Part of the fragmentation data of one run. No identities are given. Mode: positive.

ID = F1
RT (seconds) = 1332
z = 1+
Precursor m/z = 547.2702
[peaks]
375.1949: 5;
473.1949: 6;
475.2140: 5;
476.2282: 4;
476.2704: 4;
487.2550: 10;
491.2535: 4;
504.2518: 12;
515.2583: 6;
516.2513: 16;
517.2707: 5;
519.2767: 11;
532.2518: 6;
547.2707: 100
//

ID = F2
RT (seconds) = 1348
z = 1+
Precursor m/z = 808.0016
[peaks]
175.9884: 100;
236.9603: 36;
245.9368: 53;
254.9709: 35;
299.9274: 68;
319.9339: 96;
339.9402: 43;
359.9461: 70;
431.9476: 63;
451.9539: 59;
523.9543: 38;
543.9774: 73;
563.9859: 64;
676.0109: 51
//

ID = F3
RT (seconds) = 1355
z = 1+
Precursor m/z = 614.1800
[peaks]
91.0573: 100;
93.0543: 21;
167.0558: 41;
239.0955: 33;
240.0968: 20;
241.0930: 48;
270.9763: 21;
287.0096: 37;
299.0620: 19;
300.0637: 19;
301.0605: 58;
305.0178: 28;
357.0676: 26;
422.9937: 24
//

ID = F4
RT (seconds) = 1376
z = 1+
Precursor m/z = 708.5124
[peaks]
227.2010: 59;
236.1501: 13;
383.1394: 6;
439.2036: 30;
454.3607: 2;
472.3651: 6;
495.1769: 5;
495.2067: 6;
495.2668: 100;
498.3935: 2;
551.3297: 19
//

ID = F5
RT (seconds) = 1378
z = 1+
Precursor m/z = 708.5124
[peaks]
144.1020: 5;
163.9891: 4;
184.0736: 4;
227.2009: 64;
236.1496: 39;
383.1482: 9;
428.3436: 3;
439.2028: 35;
446.3546: 4;
454.3619: 8;
472.3614: 21;
495.2656: 100;
498.3912: 5;
551.3303: 19
//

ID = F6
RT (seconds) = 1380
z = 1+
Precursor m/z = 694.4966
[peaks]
53.9089: 3;
113.1138: 3;
152.0130: 5;
168.1783: 3;
187.2326: 3;
298.7343: 3;
367.9650: 3;
381.8424: 3;
383.1486: 5;
439.2041: 37;
495.2662: 100;
551.3442: 16;
608.7555: 3;
661.2351: 4
//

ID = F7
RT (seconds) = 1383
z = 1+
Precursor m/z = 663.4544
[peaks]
283.2645: 2;
327.0774: 4;
383.1414: 25;
439.2037: 75;
495.2664: 100;
551.3273: 5
//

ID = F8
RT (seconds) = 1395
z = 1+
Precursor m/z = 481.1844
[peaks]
130.1711: 3;
130.8928: 3;
134.0659: 3;
156.1479: 4;
198.9649: 100;
216.9738: 4;
224.9457: 4;
242.9551: 24;
311.0903: 57;
322.0309: 4;
325.0696: 64;
355.0801: 72;
369.0601: 21;
421.2689: 3
//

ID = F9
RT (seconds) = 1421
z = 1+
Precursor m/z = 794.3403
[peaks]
152.0621: 31;
153.0700: 100;
167.0854: 34;
268.9788: 16;
286.9896: 19;
288.9684: 34;
345.0098: 52;
369.0473: 17;
405.0107: 29;
421.0410: 62;
423.0212: 74;
441.0310: 82;
459.0408: 21;
463.0892: 25
//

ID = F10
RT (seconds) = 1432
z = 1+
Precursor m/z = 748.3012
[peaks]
91.0574: 48;
93.0364: 60;
167.0521: 13;
167.0886: 100;
169.0681: 92;
229.0680: 16;
268.9803: 17;
285.0101: 21;
343.0010: 14;
345.0099: 76;
417.0494: 83;
419.0347: 19;
435.0661: 17;
459.1030: 23
//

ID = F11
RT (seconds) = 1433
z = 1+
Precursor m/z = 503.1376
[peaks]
79.0860: 2;
80.9477: 100;
104.0396: 3;
125.9357: 32;
126.9435: 38;
133.8275: 2;
154.0701: 2;
157.9253: 16;
174.0688: 3;
341.0569: 3;
352.1820: 2;
431.1836: 17;
467.1602: 11;
497.3319: 2
//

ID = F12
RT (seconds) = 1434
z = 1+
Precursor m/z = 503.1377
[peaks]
63.8965: 3;
80.9476: 100;
125.9357: 33;
126.9435: 35;
144.1010: 3;
157.9251: 16;
234.1023: 3;
299.0620: 3;
329.2454: 3;
341.0625: 4;
344.9801: 3;
431.1827: 15;
463.6854: 3;
467.1589: 12
//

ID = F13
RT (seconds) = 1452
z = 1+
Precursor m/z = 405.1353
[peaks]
115.9641: 71;
128.0006: 8;
131.0001: 8;
133.9748: 100;
143.0004: 9;
145.0159: 32;
155.0365: 9;
155.9956: 20;
156.9907: 16;
161.0109: 10;
173.0470: 12;
211.0994: 12;
213.9320: 14;
231.9424: 29
//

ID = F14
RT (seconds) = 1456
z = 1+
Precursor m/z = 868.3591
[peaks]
152.0625: 16;
153.0699: 31;
169.0682: 47;
227.0885: 17;
229.0681: 100;
245.0988: 19;
247.0777: 23;
344.9811: 35;
345.0066: 37;
346.9547: 18;
402.9979: 17;
419.0286: 16;
421.0070: 33;
495.0616: 15
//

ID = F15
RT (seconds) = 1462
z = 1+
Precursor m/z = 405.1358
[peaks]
115.9641: 73;
128.0005: 9;
131.0004: 8;
133.9748: 100;
143.0002: 9;
145.0161: 30;
155.9956: 20;
156.9907: 12;
161.0111: 9;
173.0471: 11;
211.0992: 13;
213.9317: 16;
231.9425: 28;
241.1099: 9
//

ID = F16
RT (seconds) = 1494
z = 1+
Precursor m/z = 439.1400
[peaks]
195.0115: 20;
220.0559: 41;
221.0633: 92;
232.0757: 15;
233.0633: 33;
234.0712: 100;
235.0794: 38;
237.0583: 16;
248.0868: 25;
276.1176: 21;
301.0208: 16;
313.0204: 26;
411.1154: 21;
434.1312: 43
//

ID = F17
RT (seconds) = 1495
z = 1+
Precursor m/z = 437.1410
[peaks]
193.0159: 20;
205.0525: 13;
218.0605: 37;
219.0680: 95;
231.0682: 32;
232.0759: 100;
233.0836: 32;
246.0916: 22;
273.1156: 15;
274.1228: 19;
299.0250: 11;
311.0251: 23;
409.1191: 18;
432.1349: 31
//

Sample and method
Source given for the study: environmental samples
Instrument: Q Exactive
Preparation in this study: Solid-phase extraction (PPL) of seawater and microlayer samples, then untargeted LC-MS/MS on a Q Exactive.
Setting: seaspray mesocosm
Material: total organic matter
Extract: solid-phase extraction (PPL)
Dataset: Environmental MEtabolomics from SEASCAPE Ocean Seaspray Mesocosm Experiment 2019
